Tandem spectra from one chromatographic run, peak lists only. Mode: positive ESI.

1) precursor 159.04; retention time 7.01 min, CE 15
159.04;100
149.02;45
141.04;32
101.00;34
87.02;88

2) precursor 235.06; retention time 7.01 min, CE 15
235.06;100
219.01;45
210.65;55
204.23;32
174.99;51
138.95;92
136.08;51
124.97;40
97.57;61
62.99;40

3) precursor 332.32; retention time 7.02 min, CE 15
332.32;100
316.17;2
305.18;3
270.80;4
244.50;2
241.74;2
241.27;14
240.26;47
219.03;2
219.01;4
213.03;2
205.03;2
199.98;2
194.97;4
190.97;6
182.98;2
181.00;2
165.45;3
164.97;3
164.96;2
163.98;2
162.98;3
159.04;3
156.96;6
156.95;2
139.95;2
138.95;5
138.95;10
136.97;2
136.11;2
122.95;3
117.00;2
104.94;3
91.05;31
78.98;2
77.71;3

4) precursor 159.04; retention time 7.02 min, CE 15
159.04;100
111.02;22
108.19;17
103.02;27
95.56;20
83.62;41
78.77;18
69.95;37

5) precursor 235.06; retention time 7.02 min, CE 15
235.06;47
230.38;33
228.64;31
164.96;34
156.95;24
138.95;100
138.94;67
138.00;36
135.91;28
131.01;33
110.44;24
96.07;37
86.41;23

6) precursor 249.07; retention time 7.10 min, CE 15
249.43;32
242.43;52
232.90;39
229.89;31
222.34;100
215.78;25
208.18;37
206.66;38
200.13;32
194.54;67
190.15;31
189.63;30
184.79;25
171.98;66
164.12;28
161.70;30
133.03;32
129.26;32
128.85;26
128.09;30
124.08;26
123.03;38
121.23;58
119.13;39
116.12;77
115.09;42
107.98;28
106.64;35
95.33;87
86.01;30
75.20;35
67.29;32
58.67;73
58.46;67
53.41;33
52.05;29

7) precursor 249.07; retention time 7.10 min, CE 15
249.08;35
249.07;48
245.22;24
231.07;33
226.01;38
222.22;35
185.26;81
182.16;30
173.60;46
162.07;22
123.08;36
117.34;100
100.62;30

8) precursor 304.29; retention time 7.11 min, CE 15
304.29;34
291.91;31
284.30;22
276.91;33
271.91;36
267.88;25
263.09;23
245.96;44
229.07;25
226.67;38
212.23;63
204.38;33
183.76;38
182.51;25
174.90;25
170.76;32
159.38;48
155.47;100
147.21;48
141.97;44
138.95;32
135.99;27
114.97;33
111.01;25
107.98;24
101.90;42
101.73;30
100.33;33
96.24;44
91.05;29
86.18;29
76.84;53
72.66;29
58.91;39
57.10;29
53.82;27

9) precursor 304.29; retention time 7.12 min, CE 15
304.30;23
304.29;100
292.53;32
279.13;18
278.27;54
278.10;17
276.31;26
275.81;51
274.09;35
269.37;20
243.94;40
238.52;26
236.86;20
224.89;20
213.44;17
212.23;20
189.17;19
179.11;34
175.91;23
174.98;31
166.94;38
164.10;21
156.96;28
147.99;17
144.98;17
140.94;34
138.95;24
130.42;18
127.87;35
126.08;18
91.05;98
85.51;79

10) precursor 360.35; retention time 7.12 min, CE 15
360.36;78
360.35;100
358.19;20
354.79;39
350.09;19
349.87;24
339.84;22
326.94;35
320.50;46
317.52;22
313.24;24
308.64;21
302.74;21
291.28;21
290.21;18
269.30;22
268.29;50
228.70;18
219.65;26
208.30;20
192.11;18
175.82;31
162.13;23
160.05;18
156.37;25
152.47;37
125.86;30
122.70;26
102.69;24
94.91;17
91.34;19
84.03;32
80.98;19
70.38;20
67.54;17
54.89;63

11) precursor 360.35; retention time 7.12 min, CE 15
360.35;100
347.76;5
345.19;3
328.31;4
316.59;4
297.93;6
287.16;4
279.13;4
276.99;10
269.29;4
268.51;7
268.29;34
242.92;4
222.87;3
216.98;7
205.86;7
203.98;8
202.91;4
202.08;4
199.73;6
192.97;7
190.52;5
171.18;6
166.66;4
166.59;17
139.12;4
136.11;4
91.05;23
85.07;5
59.10;11

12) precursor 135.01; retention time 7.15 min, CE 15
125.02;58
119.36;31
115.07;24
110.43;35
106.00;69
105.20;56
104.88;21
97.37;38
97.09;41
92.85;56
90.13;65
85.33;45
83.34;27
80.97;46
79.21;58
77.89;72
77.75;45
67.91;44
62.04;42
62.01;41
59.54;46
59.00;27
57.98;89
57.87;27
56.36;51
54.15;63
53.55;100
52.24;36
51.91;70

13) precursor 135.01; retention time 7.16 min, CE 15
121.33;74
115.08;100
113.88;74
94.97;40
64.17;64

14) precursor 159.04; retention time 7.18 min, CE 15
159.04;22
153.76;29
151.94;14
149.67;17
143.07;25
141.03;19
140.82;34
138.96;27
138.39;14
135.34;15
129.03;11
128.15;20
123.02;28
122.46;22
118.10;12
117.21;13
117.00;50
115.02;14
104.27;17
101.01;13
89.58;25
87.02;11
85.57;26
85.01;19
80.98;12
78.98;16
75.03;12
73.86;17
73.77;30
71.78;42
64.40;22
62.99;34
61.78;29
60.19;28
51.36;100

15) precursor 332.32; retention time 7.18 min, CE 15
332.32;100
329.19;4
303.45;3
300.96;2
295.42;4
262.06;2
261.06;4
261.04;4
259.04;2
241.27;8
241.26;3
240.26;64
222.87;2
221.76;2
220.99;2
219.31;3
219.01;5
217.03;4
213.99;2
211.57;2
190.98;7
181.52;3
166.94;3
164.97;8
159.05;2
159.04;2
156.96;2
153.31;2
139.95;3
138.95;12
124.95;2
92.05;2
91.72;2
91.15;3
91.05;12
78.98;5

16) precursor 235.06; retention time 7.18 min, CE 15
235.06;28
232.18;35
190.98;23
178.98;29
178.09;51
174.53;40
170.42;42
157.96;23
139.95;40
138.95;100
126.50;94
85.07;82
79.05;38
71.96;23
61.00;32

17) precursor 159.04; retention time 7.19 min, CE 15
159.05;100
157.19;38
144.08;38
141.03;41
123.02;36
115.02;59
113.00;66

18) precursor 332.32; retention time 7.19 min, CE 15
332.32;100
305.14;2
265.04;1
264.04;2
261.05;4
258.28;3
241.27;4
241.26;3
240.71;2
240.26;33
219.01;3
218.87;2
202.98;6
201.69;1
201.00;1
199.50;2
194.97;2
190.98;3
190.00;2
182.00;1
177.00;2
162.98;2
160.97;2
159.04;2
156.96;4
146.96;2
145.25;1
138.95;11
122.95;1
117.07;2
115.02;1
91.06;4
91.05;15
81.07;2
79.05;2
53.04;3

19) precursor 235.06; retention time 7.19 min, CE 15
235.05;26
202.09;14
162.09;27
159.05;23
159.04;32
156.96;20
152.05;12
138.95;100
131.01;19

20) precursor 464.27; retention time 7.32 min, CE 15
464.27;100
464.26;89
464.04;40
462.25;44
444.70;35
425.47;46
417.40;40
393.06;40
384.61;55
382.32;55
380.96;34
368.18;35
347.85;66
339.26;55
328.28;39
315.53;40
304.20;46
258.13;53
246.48;41
245.97;41
245.01;41
231.73;40
223.64;53
220.02;47
182.96;36
175.11;50
161.04;35
159.11;35
157.50;40
135.11;34
121.25;40
91.54;61
87.09;55
86.05;55
71.82;47
62.15;36

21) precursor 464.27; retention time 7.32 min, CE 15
464.28;83
435.76;29
414.43;69
414.24;49
394.08;50
380.22;31
370.20;31
360.92;31
341.27;40
340.26;53
324.93;52
322.26;35
321.25;66
315.22;27
294.46;38
293.30;31
269.04;28
244.18;48
243.21;31
243.17;33
239.17;35
215.17;100
203.14;32
188.14;89
187.14;45
185.12;39
175.14;43
163.11;63
159.11;38
157.10;52
145.10;52
142.08;42
137.23;28
135.11;43
126.02;81
108.01;53

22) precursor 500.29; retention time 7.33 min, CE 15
493.32;78
485.67;35
464.98;33
464.28;100
425.25;37
416.59;30
382.31;44
380.36;33
380.08;49
350.68;34
339.90;29
334.60;35
311.75;42
310.77;42
297.69;30
295.48;38
293.58;30
291.17;30
257.78;40
244.57;33
235.82;46
231.60;34
228.84;30
215.08;30
211.14;32
203.59;32
201.16;37
198.57;30
191.13;45
170.46;30
133.51;30
118.94;31
100.08;42
90.11;29
88.31;30
87.15;31

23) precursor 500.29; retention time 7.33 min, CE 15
471.20;33
464.28;100
464.27;50
460.94;69
439.26;32
356.18;26
345.14;37
340.26;47
340.05;50
339.26;25
334.52;34
325.64;28
323.58;46
316.15;28
302.14;34
271.77;60
229.15;31
225.16;24
215.17;30
201.16;40
187.14;42
186.14;50
175.14;41
170.10;25
161.13;45
159.12;81
157.10;46
156.09;25
145.10;24
145.10;29
142.08;34
133.10;24
126.02;40
124.36;24
111.12;23
91.05;25

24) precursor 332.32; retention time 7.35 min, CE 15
332.32;100
296.55;4
291.48;7
289.88;6
288.49;10
287.47;5
269.92;4
261.06;14
254.57;4
253.48;5
246.76;4
241.26;7
240.27;32
240.26;11
229.82;4
220.99;5
219.30;4
216.05;4
214.98;5
211.89;5
210.36;7
207.94;6
196.51;5
193.74;7
193.38;5
191.98;4
190.98;7
189.03;6
175.75;6
167.89;8
162.98;7
138.95;10
128.86;6
124.23;5
120.80;12
91.05;37

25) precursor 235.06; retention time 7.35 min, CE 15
230.10;29
219.86;23
209.01;39
190.98;39
176.07;38
165.22;100
158.47;45

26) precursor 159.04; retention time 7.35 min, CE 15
136.70;82
123.94;100
113.01;77
100.93;76
61.73;68

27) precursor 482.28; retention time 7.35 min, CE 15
482.28;19
466.27;77
465.44;11
465.27;100
464.28;99
464.27;91
394.43;18
379.03;19
371.77;11
371.20;11
370.19;14
368.18;15
344.17;13
339.26;56
331.17;11
322.26;18
322.25;12
321.26;32
321.25;21
297.21;12
286.80;22
275.97;11
245.18;15
243.21;25
215.17;25
213.16;29
203.18;11
201.16;12
189.13;34
150.71;22
147.11;15
133.10;14
131.08;15
126.02;12
119.08;29
109.10;11

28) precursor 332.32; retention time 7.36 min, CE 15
332.60;4
332.32;97
330.28;5
325.05;6
266.99;4
261.05;5
259.03;3
249.28;6
243.38;3
240.73;6
240.26;100
220.99;5
219.01;3
215.12;3
202.98;11
201.00;6
190.98;11
186.05;4
182.95;3
177.32;3
174.98;8
172.97;3
156.96;3
156.95;4
146.95;7
144.09;3
139.95;5
138.95;22
138.94;8
127.08;3
122.95;6
98.45;3
91.05;47
81.07;3
78.98;4
65.04;3

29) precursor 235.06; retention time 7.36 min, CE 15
195.26;100

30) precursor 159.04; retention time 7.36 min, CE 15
159.04;100
131.01;31
110.05;83
53.12;29

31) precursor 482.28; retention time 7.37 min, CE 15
465.28;100
465.26;27
464.27;63
382.20;39
354.16;16
339.26;89
321.25;23
300.12;22
266.20;19
246.09;27
244.80;16
244.17;16
243.17;24
241.20;21
230.16;24
215.17;23
211.15;46
206.05;33
201.16;16
198.13;17
193.15;18
177.13;19
175.11;20
174.10;18
169.09;19
163.14;43
163.11;47
159.11;78
154.48;31
145.10;16
135.11;30
126.02;82
117.07;19
115.05;27
105.07;25
79.05;28

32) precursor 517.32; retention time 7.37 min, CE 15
482.29;2
466.28;4
466.27;7
465.28;31
464.27;100
354.16;3
340.27;6
339.26;14
322.26;3
321.25;5
257.19;2
243.17;2
239.17;2
229.19;2
229.16;2
225.16;3
215.18;3
213.16;3
211.14;4
208.06;6
201.16;6
189.16;2
185.13;2
175.14;2
161.13;3
159.12;2
149.13;2
147.11;3
145.10;3
135.11;3
133.10;3
126.02;11
119.08;3
107.08;2
105.07;5
93.07;2

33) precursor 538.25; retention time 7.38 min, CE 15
538.26;14
538.24;57
522.27;64
522.25;19
522.19;26
521.24;51
521.23;14
520.24;100
504.26;21
504.25;17
504.23;28
503.23;44
502.23;34
502.22;15
489.67;34
486.25;50
471.24;18
457.96;12
453.39;14
424.22;12
416.03;15
414.24;47
397.26;44
358.12;24
317.89;26
281.04;44
243.47;23
240.63;22
226.16;12
212.70;36
184.41;13
153.49;31
148.88;12
148.00;41
147.06;12
108.36;15

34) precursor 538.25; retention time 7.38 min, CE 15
538.25;40
538.24;67
523.27;12
523.26;14
522.27;70
522.22;18
521.24;13
520.35;17
520.24;100
520.23;30
519.26;13
504.27;53
504.22;11
504.09;12
503.23;54
502.23;59
487.26;15
486.26;55
480.26;17
468.24;19
414.24;41
413.85;11
413.24;26
413.23;42
397.27;35
380.03;16
363.36;13
328.54;13
283.04;23
281.04;11
230.04;24
128.10;24
123.11;21
108.01;19
96.74;11
81.04;11

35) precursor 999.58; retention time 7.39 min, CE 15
999.57;10
997.74;4
950.24;4
912.10;5
864.78;4
788.84;7
689.15;5
647.60;6
530.36;4
500.29;12
483.28;5
482.29;4
482.28;9
476.89;9
476.12;8
466.28;8
466.27;5
465.28;9
465.27;37
464.27;100
459.06;8
413.22;7
411.78;6
375.63;5
366.67;5
348.75;4
326.92;5
325.57;4
316.15;4
259.12;5
239.50;5
212.91;8
80.61;5
63.57;4
57.27;4
55.26;5

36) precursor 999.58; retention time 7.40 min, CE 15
999.57;7
910.88;3
818.70;5
801.03;5
785.33;4
770.70;5
762.32;5
636.41;5
623.08;4
603.56;6
504.10;4
500.29;9
482.28;15
466.27;11
465.27;41
464.28;31
464.27;100
446.27;5
441.85;4
433.45;5
392.66;10
390.58;4
380.81;6
358.73;5
348.45;6
341.08;4
340.25;5
339.26;4
303.73;4
250.11;5
248.09;4
247.26;5
184.32;3
182.23;5
140.12;3
66.41;3

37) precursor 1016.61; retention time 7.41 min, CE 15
1002.58;3
1001.58;9
1001.56;4
1000.59;16
999.57;21
901.85;2
863.49;2
707.25;3
613.38;3
611.84;2
602.36;2
600.40;2
588.29;2
555.10;3
501.49;2
501.30;5
500.29;12
483.29;4
482.28;14
477.55;2
466.28;7
465.27;32
464.27;100
374.42;2
345.34;2
339.26;7
321.25;3
255.91;2
222.06;2
210.08;2
208.06;2
138.89;4
123.42;2
89.01;2
65.28;2
51.46;2

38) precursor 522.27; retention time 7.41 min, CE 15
522.33;12
512.34;20
509.92;11
505.27;35
504.26;100
490.25;16
489.26;13
487.25;28
486.25;21
478.67;26
478.30;14
468.28;19
468.25;17
463.13;17
453.14;26
427.14;19
399.27;14
389.97;19
360.26;15
338.60;13
323.26;30
315.79;17
279.15;11
263.08;21
254.91;12
247.32;22
221.18;11
216.59;13
205.12;34
192.23;14
191.21;13
156.61;21
148.21;42
148.00;21
129.10;14
109.85;11

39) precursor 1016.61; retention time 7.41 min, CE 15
1002.60;2
1002.57;1
1001.59;4
1000.58;8
999.58;17
989.37;1
903.33;1
775.04;1
639.41;3
522.98;1
517.32;1
502.30;1
501.29;3
500.29;6
483.29;5
482.29;12
482.28;5
467.27;1
466.28;2
466.27;7
465.28;27
465.21;2
464.27;100
461.36;1
461.14;1
451.99;1
395.65;2
340.27;1
340.07;1
339.26;3
327.97;1
321.25;4
241.19;2
211.15;1
180.76;1

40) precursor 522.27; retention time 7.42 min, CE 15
522.27;62
505.27;47
504.27;22
504.26;84
489.28;25
487.25;23
486.26;30
486.25;100
468.28;45
466.27;59
465.09;20
431.18;34
397.27;86
396.34;18
381.75;18
361.24;36
346.74;29
340.19;21
339.64;38
330.04;17
322.25;35
305.76;27
302.80;32
273.00;17
258.13;47
255.20;20
244.11;32
240.12;36
234.17;15
180.39;43
155.07;36
151.10;50
149.00;23
148.00;86
145.10;30
130.13;22

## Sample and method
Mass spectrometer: Waters SYNAPT G2-S
